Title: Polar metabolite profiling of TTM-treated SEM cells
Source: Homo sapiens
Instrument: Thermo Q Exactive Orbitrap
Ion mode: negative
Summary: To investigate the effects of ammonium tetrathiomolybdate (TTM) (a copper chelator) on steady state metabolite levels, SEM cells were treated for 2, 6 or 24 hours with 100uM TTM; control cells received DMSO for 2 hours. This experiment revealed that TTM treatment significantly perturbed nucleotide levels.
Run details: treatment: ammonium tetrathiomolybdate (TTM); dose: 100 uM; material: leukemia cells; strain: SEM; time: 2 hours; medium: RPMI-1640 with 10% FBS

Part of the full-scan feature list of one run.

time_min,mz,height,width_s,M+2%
6.87,376.069,2.9e5,22,-
6.87,246.042,2.9e5,13,-
6.87,315.052,2.1e5,9,-
6.89,245.010,3.5e6,13,-
6.89,362.053,2.9e6,12,-
6.89,333.027,2.1e6,23,-
6.89,354.067,1.4e6,12,-
6.89,364.069,9.0e5,23,-
6.89,275.056,8.7e5,15,-
6.89,348.062,5.9e5,16,-
6.89,134.046,5.1e5,12,-
6.89,163.013,5.0e5,21,-
6.89,112.985,4.9e5,22,-
6.89,378.056,4.8e5,13,-
6.89,170.046,3.9e5,41,-
6.89,169.014,3.4e5,15,-
6.89,320.079,3.3e5,24,-
6.89,451.073,3.3e5,21,-
6.89,333.063,2.8e5,7,-
6.89,154.051,2.8e5,12,-
6.89,432.046,2.5e5,10,-
6.91,116.071,1.4e6,22,-
6.91,347.042,9.4e5,20,-
6.91,101.005,7.1e5,17,-
6.91,439.072,4.7e5,19,-
6.91,394.079,4.5e5,17,-
6.91,143.071,3.5e5,30,-
6.91,410.094,3.0e5,15,-
6.91,227.201,2.5e5,28,-
6.91,248.972,2.5e5,13,-
6.91,322.004,2.1e5,8,-
6.93,349.058,1.8e6,24,-
6.93,122.085,1.6e6,16,-
6.93,106.041,1.2e6,15,-
6.93,295.055,8.6e5,38,-
6.93,380.985,4.8e5,46,-
6.93,240.062,4.3e5,24,-
6.93,248.029,3.7e5,25,-
6.93,417.048,3.7e5,19,-
6.93,256.046,3.6e5,41,-
6.93,451.089,3.6e5,32,-
6.93,84.009,3.4e5,24,-
6.93,425.056,3.0e5,7,-
6.93,303.052,3.0e5,10,-
6.93,418.066,2.9e5,15,-
6.95,305.032,2.8e6,23,-
6.95,270.072,1.9e6,17,22
6.95,161.045,1.0e6,22,-
6.95,144.030,8.3e5,19,-
6.95,380.100,7.3e5,14,-
6.95,75.011,4.9e5,8,-
6.95,270.061,4.1e5,45,-
6.95,317.032,4.0e5,15,-
6.95,393.084,3.6e5,29,-
6.95,397.098,3.4e5,25,-
6.95,348.074,2.4e5,10,-
6.95,175.061,2.3e5,8,-
6.97,319.047,1.0e6,32,-
6.97,304.035,6.4e5,21,-
6.97,409.062,5.9e5,23,-
6.97,245.015,5.1e5,14,-
6.97,183.029,5.1e5,54,-
6.97,231.031,4.9e5,20,-
6.97,124.040,4.2e5,32,-
6.97,241.035,4.1e5,39,-
6.97,127.040,4.1e5,43,-
6.97,187.036,3.9e5,23,-
6.97,245.047,3.6e5,10,-
6.97,357.046,2.9e5,17,-
6.97,353.035,2.6e5,8,-
6.97,103.040,2.5e5,15,-
6.97,294.179,2.4e5,22,-
6.97,285.061,2.3e5,8,-
6.97,411.077,2.2e5,17,-
6.99,131.035,2.3e6,19,-
6.99,205.035,1.5e6,47,-
6.99,336.074,1.5e6,21,-
6.99,246.030,1.1e6,24,-
6.99,313.020,9.6e5,17,-
6.99,361.022,8.8e5,14,-
6.99,296.475,7.3e5,19,-
6.99,191.056,5.4e5,32,-
6.99,363.074,5.2e5,39,-
6.99,350.089,4.6e5,22,-
6.99,431.063,4.4e5,16,-
6.99,178.982,3.9e5,20,-
6.99,274.480,3.5e5,20,-
6.99,367.989,3.2e5,27,-
6.99,392.064,2.9e5,9,-
6.99,334.030,2.8e5,19,-
6.99,83.014,2.5e5,29,-
7.01,221.066,1.2e6,22,-
7.01,145.014,6.3e5,64,-
7.01,174.040,6.2e5,29,-
7.01,419.083,5.7e5,65,-
7.01,365.009,4.8e5,20,-
7.01,391.051,4.1e5,19,-
7.01,421.098,3.1e5,24,-
7.01,302.088,3.0e5,17,-
7.01,464.085,2.9e5,10,-
